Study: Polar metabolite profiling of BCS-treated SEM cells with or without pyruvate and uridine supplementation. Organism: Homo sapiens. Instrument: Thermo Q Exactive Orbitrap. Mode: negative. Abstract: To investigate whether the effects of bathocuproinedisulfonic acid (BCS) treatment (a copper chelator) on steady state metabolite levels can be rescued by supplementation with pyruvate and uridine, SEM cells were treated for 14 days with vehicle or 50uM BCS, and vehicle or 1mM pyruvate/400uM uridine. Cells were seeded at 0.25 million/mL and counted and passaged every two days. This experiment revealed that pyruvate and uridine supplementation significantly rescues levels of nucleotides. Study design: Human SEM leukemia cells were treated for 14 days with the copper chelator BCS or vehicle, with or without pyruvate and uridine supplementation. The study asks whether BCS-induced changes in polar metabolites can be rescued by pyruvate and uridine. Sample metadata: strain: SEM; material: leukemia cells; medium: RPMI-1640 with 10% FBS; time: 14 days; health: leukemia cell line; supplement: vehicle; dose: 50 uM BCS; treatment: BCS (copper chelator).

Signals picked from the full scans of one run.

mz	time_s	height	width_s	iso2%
216.909	721	3.0e5	11	-
247.057	721	9.9e4	8	-
98.956	721	8.4e4	9	-
252.915	721	8.1e4	6	-
317.936	721	7.4e4	9	-
272.041	721	6.7e4	11	-
336.859	721	6.0e4	6	-
398.967	723	6.5e4	11	-
121.029	723	6.4e5	11	-
194.928	723	4.3e5	8	-
272.992	723	2.0e5	6	-
505.932	723	1.6e5	14	-
197.913	723	1.6e5	11	-
463.003	723	1.5e5	6	-
142.014	723	1.4e5	15	-
174.937	723	9.3e4	9	-
602.907	723	8.2e4	11	-
154.005	723	7.2e4	8	-
322.078	723	5.6e4	13	-
124.016	724	1.0e6	12	-
106.996	724	7.6e5	9	-
186.004	724	2.8e5	14	-
392.036	724	8.1e4	12	-
135.971	724	6.5e4	14	-
252.961	724	5.5e4	4	-
245.039	724	5.4e4	8	-
506.928	726	8.0e4	15	-
129.019	726	1.1e6	12	-
442.017	726	8.3e5	13	-
365.036	726	6.7e5	12	-
504.929	726	5.6e5	13	-
125.024	726	4.8e5	12	-
123.009	726	4.6e5	12	-
251.961	726	3.2e5	12	-
402.995	726	1.2e5	20	-
293.051	726	1.1e5	12	-
175.033	726	5.7e4	8	-
397.966	728	1.4e5	9	-
199.007	728	8.1e4	14	-
127.076	728	7.8e4	70	-
78.959	728	7.6e4	11	-
294.179	728	7.0e4	24	-
199.134	728	5.8e4	12	-
98.967	729	1.0e5	11	-
143.035	729	5.4e4	9	-
351.057	730	2.2e5	11	-
372.971	730	1.8e5	10	12
363.037	730	1.2e5	18	-
290.967	731	2.1e5	10	-
163.025	732	1.9e5	12	-
143.071	732	1.7e5	171	-
111.020	732	8.3e4	31	-
414.971	732	7.0e4	17	-
112.012	732	6.1e4	11	-
92.025	732	6.0e4	21	-
258.921	732	5.4e4	20	-
207.015	734	3.1e5	15	-
100.985	734	7.2e4	60	-
178.992	734	6.5e4	15	-
294.994	735	9.7e4	12	-
360.971	735	8.7e4	12	-
197.976	735	1.0e6	8	-
153.990	735	2.2e5	8	-
125.994	735	2.1e5	6	-
286.919	735	1.9e5	192	-
415.955	735	1.1e5	14	-
259.961	735	8.6e4	11	-
143.108	737	8.9e5	397	-
198.062	737	7.9e5	5	-
121.029	737	6.8e5	43	-
99.009	737	4.1e5	270	-
129.092	737	3.5e5	176	-
115.040	737	3.3e5	464	-
197.909	737	2.9e5	5	-
185.082	737	1.5e5	167	-
261.149	737	1.2e5	12	-
118.041	737	1.1e5	38	-
249.170	737	9.0e4	6	-
298.047	737	8.7e4	110	-
163.113	737	7.3e4	73	-
155.108	737	6.5e4	9	-
240.871	737	6.2e4	9	-
310.988	737	6.0e4	11	-
338.989	738	6.0e5	15	-
139.994	738	3.5e5	18	-
112.988	738	2.7e5	12	-
197.954	738	1.9e5	8	-
277.056	738	1.6e5	9	-
235.170	738	1.4e5	4	-
221.082	738	9.0e4	5	-
317.935	738	8.0e4	6	-
229.976	738	7.4e4	5	-
241.056	738	7.3e4	5	-
244.046	738	6.4e4	5	-
257.981	738	6.2e4	5	-
125.007	740	2.3e5	17	-
109.007	740	2.2e5	12	-
317.945	740	1.4e5	9	-
227.021	740	8.6e4	5	-
234.158	740	8.4e4	6	-
604.070	741	2.3e5	9	4
434.935	741	5.7e4	15	-
418.962	741	1.2e6	12	-
219.968	741	6.5e5	21	-
124.994	741	5.3e5	14	-
154.993	741	3.9e5	14	-
639.940	741	3.2e5	6	7
364.991	741	2.4e5	10	-
460.900	741	1.9e5	14	-
96.004	741	1.8e5	6	-
368.999	741	1.6e5	13	-
124.998	741	1.5e5	6	-
633.924	741	1.1e5	6	-
344.979	741	8.6e4	5	-
421.061	741	8.2e4	5	-
136.994	743	8.7e5	17	-
135.986	743	7.7e5	14	-
138.986	743	6.5e5	15	-
107.991	743	4.5e5	14	-
87.009	743	4.0e5	240	-
167.989	743	2.9e5	17	-
154.985	743	2.7e5	9	-
215.977	743	2.3e5	18	-
235.942	743	1.5e5	5	-
617.946	743	1.4e5	9	-
336.899	743	9.1e4	5	-
490.873	743	8.2e4	5	-
340.993	743	8.2e4	5	-
197.974	744	1.2e6	8	-
197.972	744	7.5e5	14	-
154.003	744	6.2e5	17	-
154.996	744	5.3e5	15	-
247.009	744	3.3e5	12	-
153.945	744	3.2e5	12	-
251.469	744	2.6e5	8	-
333.046	744	2.3e5	10	-
249.150	744	1.6e5	6	-
503.946	744	1.5e5	15	-
261.149	744	1.4e5	5	-
126.986	744	1.4e5	9	-
420.958	744	1.3e5	12	-
320.034	744	1.1e5	6	-
225.149	744	1.0e5	5	-
540.855	744	9.7e4	8	-
430.006	744	7.4e4	5	-
481.977	746	5.7e5	15	-
168.984	746	4.9e5	15	-
409.043	746	2.9e5	11	-
275.964	746	1.7e5	9	-
223.133	746	1.1e5	5	-
440.944	746	1.0e5	21	-
464.990	746	8.6e4	5	-
322.980	746	7.8e4	5	-
197.968	747	3.9e5	5	-
154.047	747	2.6e5	9	-
73.029	747	1.8e5	96	-
113.024	747	1.6e5	65	-
525.053	747	1.4e5	8	-
96.004	747	1.1e5	9	-
268.991	747	9.1e4	5	-
277.959	747	9.1e4	5	-
408.047	747	8.5e4	8	-
396.001	747	8.1e4	21	-
285.271	747	7.5e4	5	-
359.025	747	7.0e4	12	-
366.970	747	6.3e4	5	-
385.062	747	5.7e4	8	-
381.048	749	2.9e5	13	-
212.002	749	1.2e6	24	-
226.018	749	1.2e6	11	-
458.902	749	3.0e5	30	-
197.907	749	2.6e5	6	-
235.942	749	1.3e5	6	-
236.997	749	1.2e5	16	-
159.066	749	1.1e5	52	-
259.961	749	9.6e4	11	-
380.052	749	9.2e4	9	-
137.036	749	8.8e4	320	-
257.981	749	7.8e4	5	-
337.041	749	5.9e4	12	-
291.160	749	5.7e4	14	-
365.995	749	5.5e4	5	-
287.052	750	9.3e4	11	-
631.149	750	2.0e5	6	-
122.025	750	1.6e5	278	-
153.946	750	1.5e5	9	-
609.167	750	1.4e5	8	-
185.112	750	1.4e5	320	-
349.041	750	1.3e5	11	-
161.036	750	1.2e5	11	-
547.036	750	9.8e4	11	-
243.062	750	9.2e4	9	-
424.038	750	8.5e4	8	-
402.057	750	7.8e4	8	-
478.095	750	6.1e4	8	-
286.068	752	1.3e6	9	2
326.060	752	5.7e5	11	-
402.047	752	1.4e5	8	-
187.098	752	9.9e4	322	-
276.983	752	8.1e4	11	-
261.072	752	6.8e4	8	-
563.010	752	6.6e4	5	-
242.176	752	6.5e4	132	-
111.020	752	5.8e4	316	-
354.960	753	9.4e4	9	-
115.076	754	7.2e5	41	-
85.029	754	3.6e5	15	-
319.031	754	3.0e5	11	-
169.087	754	1.4e5	122	-
351.057	754	1.2e5	12	-
154.985	754	1.0e5	6	-
150.002	754	1.0e5	317	-
96.977	754	1.0e5	286	-
157.051	754	9.8e4	67	-
163.025	754	9.5e4	23	-
116.035	754	7.7e4	317	-
173.082	754	7.6e4	317	-
257.981	754	6.6e4	5	-
342.035	754	6.1e4	8	-
161.009	755	2.1e5	329	-
339.057	755	9.7e4	11	-
114.020	755	7.1e4	322	-
99.045	755	6.2e4	82	-
461.057	756	1.3e5	13	-
73.029	757	1.3e5	321	-
171.066	757	1.2e5	320	-
139.023	757	1.2e5	111	-
131.071	757	5.8e4	316	-
178.992	757	5.7e4	165	-
221.082	757	5.6e4	4	-
88.040	757	5.5e4	218	-
116.983	758	3.7e5	9	-
201.113	758	6.6e4	316	-
175.032	758	5.7e4	25	-
135.045	758	5.5e4	314	-
143.071	760	1.5e5	333	-
98.967	761	9.8e4	319	-
142.999	761	8.4e4	160	-
166.014	761	6.8e4	210	-
175.017	761	6.6e4	9	-
93.019	761	5.6e4	14	-
422.087	762	8.9e4	9	-
112.988	763	2.5e5	28	-
185.118	763	6.8e4	314	-
88.988	767	7.1e4	115	-
116.983	769	1.1e6	20	-
198.004	770	1.1e6	57	-
392.047	770	3.8e5	19	3
125.024	770	3.7e5	22	-
97.029	770	9.7e4	25	-
427.054	770	8.5e4	20	-
172.025	772	6.9e5	20	-
337.041	772	1.2e5	12	-
98.025	774	9.9e4	319	-
313.039	775	8.0e4	14	-
169.015	775	8.0e4	22	-
388.944	778	7.2e4	45	-
312.036	778	6.2e5	14	-
121.029	778	6.1e5	14	-
112.988	778	2.1e5	12	-
497.848	778	8.0e4	20	-
200.174	778	5.5e4	311	-
117.019	780	4.9e5	154	-
164.895	780	1.4e5	28	-
545.950	780	8.3e4	16	-
565.935	780	7.4e4	17	25
521.983	781	8.2e5	17	-
160.893	781	2.5e5	31	-
159.894	781	2.3e5	31	-
161.894	781	1.4e5	37	-
579.028	781	1.3e5	11	-
543.951	783	4.4e5	19	-
242.873	783	3.5e5	28	-
419.871	783	8.6e4	22	-
162.893	783	3.5e5	33	-
271.472	784	1.4e5	16	-
421.872	784	1.1e5	21	-
418.872	784	8.6e4	20	-
240.871	784	9.0e5	30	-
238.870	784	6.5e5	28	-
234.872	784	5.6e5	28	-
236.870	784	3.6e5	27	-
239.871	784	3.5e5	28	-
158.893	784	1.4e5	31	-
522.986	784	1.0e5	16	-
420.873	784	6.1e4	19	-
423.874	784	5.4e4	17	-
237.871	786	6.1e5	29	-
156.895	786	2.1e5	33	-
318.848	786	1.2e5	29	-
115.076	788	6.9e5	65	-
121.029	788	6.3e5	8	-
349.041	788	4.9e5	16	-
229.959	788	2.1e5	20	-
499.849	788	1.1e5	22	-
496.849	788	8.0e4	20	-
313.997	788	7.1e4	10	-
493.849	788	7.1e4	19	-
415.873	788	7.0e4	23	-
315.848	789	6.8e4	30	-
316.847	791	8.5e4	30	-
208.976	791	7.3e4	11	-
347.026	792	4.0e5	14	-
112.988	792	2.0e5	5	-
312.849	794	6.2e4	33	-
175.032	794	6.2e4	26	-
93.019	795	6.6e4	158	-
215.997	800	9.6e4	17	-
112.988	806	2.2e5	8	-
145.014	806	2.1e5	147	-
127.004	808	5.0e5	28	-
121.029	812	6.1e5	12	-
258.921	812	1.1e5	251	-
231.948	814	1.3e5	14	-
80.965	815	3.6e5	23	-
145.098	817	6.4e4	23	-
356.976	820	5.6e4	56	-
345.058	821	1.0e5	11	-
112.988	822	1.8e5	14	-
444.943	822	5.6e4	9	-
342.045	823	4.3e5	10	-
240.051	823	2.7e5	9	-
153.112	823	1.3e5	22	-
364.027	823	1.2e5	10	-
216.051	823	9.2e4	11	-
447.942	823	7.8e4	11	-
159.527	823	7.6e4	12	-
663.116	823	6.6e4	7	-
445.941	823	5.8e4	10	-
289.020	824	7.6e4	12	-
163.113	831	5.7e4	313	-
121.029	837	5.7e5	19	-
80.965	837	3.7e5	12	-
237.124	839	1.2e5	314	-
213.981	843	2.5e5	31	-
229.976	843	7.3e4	76	-
175.032	843	5.5e4	15	-
131.082	847	5.2e5	19	-
195.086	847	2.8e5	22	-
347.026	847	2.4e5	16	-
369.198	847	1.4e5	15	-
178.060	847	1.1e5	22	-
379.206	848	1.2e5	15	-
156.078	848	5.8e4	19	-
183.113	850	1.2e6	20	-
235.079	850	8.7e4	23	-
138.093	851	1.7e5	20	-
205.094	851	1.3e5	20	-
172.958	853	5.7e5	260	-
112.988	853	1.8e5	9	-
121.029	859	6.0e5	17	-
272.883	860	1.4e5	39	-
80.965	862	3.6e5	26	-
116.928	868	3.9e5	42	-
194.906	870	4.8e5	58	-
254.981	871	3.5e5	11	-
121.029	871	5.7e5	14	-
146.025	873	6.5e4	316	-
195.906	879	8.0e4	48	-
121.029	881	5.7e5	19	-
110.025	882	3.3e5	374	-
80.965	893	3.6e5	22	-
298.914	893	5.5e4	150	-
121.029	898	5.9e5	6	-
213.999	898	1.2e5	224	-
254.981	899	1.1e5	13	-
112.988	902	1.2e5	6	-
238.891	910	1.1e5	14	-
112.988	910	1.4e5	8	-
121.029	912	5.7e5	19	-
198.954	913	7.6e4	289	-
378.988	916	1.5e5	17	-
432.942	916	7.8e4	16	-
168.984	916	6.8e4	16	-
167.975	916	6.2e4	17	-
366.970	918	5.8e4	18	-
212.973	918	5.8e4	19	-
213.981	920	3.0e5	23	-
444.947	927	1.1e5	19	-
80.965	929	3.4e5	12	-
112.988	929	1.3e5	8	-
141.002	934	1.1e5	16	-
112.988	937	1.3e5	6	-
406.902	937	1.2e5	142	-
135.945	937	1.1e5	277	-
382.965	940	6.2e4	20	-
351.003	941	6.7e4	16	-
112.988	943	1.2e5	8	-
87.045	944	2.6e5	12	-
166.054	944	2.0e5	450	-
271.987	949	6.0e4	13	-
110.025	951	2.9e5	20	-
112.988	954	1.3e5	6	-
80.965	955	3.3e5	25	-
93.019	957	5.7e4	45	-
112.988	959	1.1e5	5	-
363.977	960	1.1e5	19	-
87.045	963	2.7e5	17	-
112.988	963	1.4e5	9	-
232.925	969	1.0e5	202	-
